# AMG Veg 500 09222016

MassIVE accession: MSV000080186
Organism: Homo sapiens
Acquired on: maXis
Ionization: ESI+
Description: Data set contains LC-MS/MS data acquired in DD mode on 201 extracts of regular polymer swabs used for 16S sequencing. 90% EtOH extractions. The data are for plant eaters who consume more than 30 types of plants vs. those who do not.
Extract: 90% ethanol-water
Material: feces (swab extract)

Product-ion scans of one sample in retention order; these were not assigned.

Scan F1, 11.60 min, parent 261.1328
              Mass Relative intensity
-------------------------------------
           261.132               1.00
           259.129               0.04
           221.875               0.09
           208.876               0.10
           189.927               0.09
           136.125               0.12
           106.077               0.06

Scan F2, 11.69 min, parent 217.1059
              Mass Relative intensity
-------------------------------------
           217.106               1.00
           213.823               0.04
           200.196               0.16
           169.946               0.14
           146.106               0.13
           132.932               0.15
           118.090               0.04

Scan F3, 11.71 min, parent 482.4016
              Mass Relative intensity
-------------------------------------
           482.399               0.85
           479.411               0.02
           466.395               0.03
           465.395               0.30
           464.390               1.00
           436.396               0.04
           435.382               0.05
           406.309               0.02
           378.310               0.02
           336.238               0.05
           308.242               0.08
           282.222               0.06
           260.206               0.02
           242.153               0.03
           224.171               0.02
           160.108               0.02
           146.097               0.04
           143.079               0.04
           131.079               0.04
           119.076               0.08
           101.063               0.02
            99.066               0.02

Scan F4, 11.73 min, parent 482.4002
              Mass Relative intensity
-------------------------------------
           482.400               1.00
           467.394               0.03
           466.398               0.12
           465.394               0.32
           464.391               0.78
           436.394               0.05
           435.387               0.05
           424.392               0.03
           350.284               0.04
           337.237               0.02
           336.233               0.11
           310.217               0.05
           282.226               0.03
           188.105               0.03
           175.152               0.03
           172.115               0.03
           162.091               0.02
           159.109               0.03
           158.101               0.03
           147.118               0.02
           119.074               0.04
            81.075               0.02

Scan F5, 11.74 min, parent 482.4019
              Mass Relative intensity
-------------------------------------
           482.400               1.00
           467.408               0.03
           466.393               0.08
           465.393               0.30
           464.391               0.79
           464.337               0.03
           437.387               0.02
           436.381               0.03
           435.384               0.09
           350.282               0.03
           336.235               0.09
           321.261               0.02
           310.222               0.05
           308.235               0.04
           282.224               0.04
           186.128               0.03
           185.010               0.02
           174.094               0.03
           159.111               0.03
           158.099               0.05
           149.119               0.03
           146.098               0.03

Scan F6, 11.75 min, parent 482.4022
              Mass Relative intensity
-------------------------------------
           482.401               1.00
           480.347               0.02
           466.397               0.07
           465.394               0.25
           464.390               0.73
           436.391               0.03
           435.390               0.08
           378.900               0.02
           364.049               0.02
           351.293               0.02
           339.287               0.02
           336.234               0.10
           310.220               0.04
           246.229               0.02
           230.179               0.02
           227.202               0.02
           212.248               0.02
           172.079               0.02
           156.161               0.02
           132.081               0.02
           119.078               0.05
           118.068               0.02

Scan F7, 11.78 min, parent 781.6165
              Mass Relative intensity
-------------------------------------
           781.620               1.00
           779.509               0.02
           778.671               0.02
           778.601               0.02
           777.675               0.03
           723.491               0.01
           576.232               0.01
           543.397               0.01
           384.205               0.01
           377.291               0.01
           311.246               0.01
           284.271               0.10
           283.267               0.08
           274.214               0.01
           256.245               0.02
           255.238               0.02
           250.834               0.01
           184.076               0.04
           163.005               0.01
           134.099               0.02
           125.001               0.01
            91.056               0.02

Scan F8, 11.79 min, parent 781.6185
              Mass Relative intensity
-------------------------------------
           781.620               1.00
           778.689               0.02
           777.661               0.03
           665.998               0.02
           663.545               0.02
           536.249               0.02
           525.393               0.02
           499.972               0.02
           388.374               0.02
           326.316               0.02
           323.170               0.01
           311.291               0.02
           285.273               0.02
           284.268               0.08
           283.272               0.04
           219.124               0.02
           208.136               0.01
           175.079               0.02
           150.140               0.02
           124.081               0.02
            87.046               0.02
            80.057               0.01

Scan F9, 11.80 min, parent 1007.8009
              Mass Relative intensity
-------------------------------------
           312.300               0.22
           311.296               0.98
           285.271               0.03
           284.268               0.19
           283.265               1.00

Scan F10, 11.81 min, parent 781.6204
              Mass Relative intensity
-------------------------------------
           781.618               1.00
           779.667               0.01
           779.234               0.01
           640.414               0.01
           624.643               0.01
           574.541               0.01
           562.520               0.01
           525.383               0.03
           358.305               0.02
           315.946               0.01
           312.303               0.02
           309.286               0.02
           285.254               0.01
           284.269               0.04
           283.264               0.07
           264.274               0.01
           194.995               0.01
           176.068               0.01
           139.018               0.01
           135.080               0.01
           120.083               0.02
            81.071               0.01

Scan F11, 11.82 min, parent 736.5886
              Mass Relative intensity
-------------------------------------
           736.589               0.94
           734.567               0.33
           733.551               0.05
           718.579               0.08
           706.380               0.06
           364.368               0.05
           362.307               0.37
           350.254               0.05
           320.296               0.05
           303.288               0.23
           302.284               1.00
           301.269               0.16
           300.271               0.25
           211.150               0.05
           190.139               0.09
           172.121               0.05
           165.093               0.06
           159.071               0.05
           155.101               0.05
           132.081               0.05
           117.093               0.08
            80.051               0.32

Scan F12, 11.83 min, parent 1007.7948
              Mass Relative intensity
-------------------------------------
           313.303               0.03
           312.299               0.21
           311.295               1.00
           285.269               0.03
           284.267               0.17
           283.264               0.96
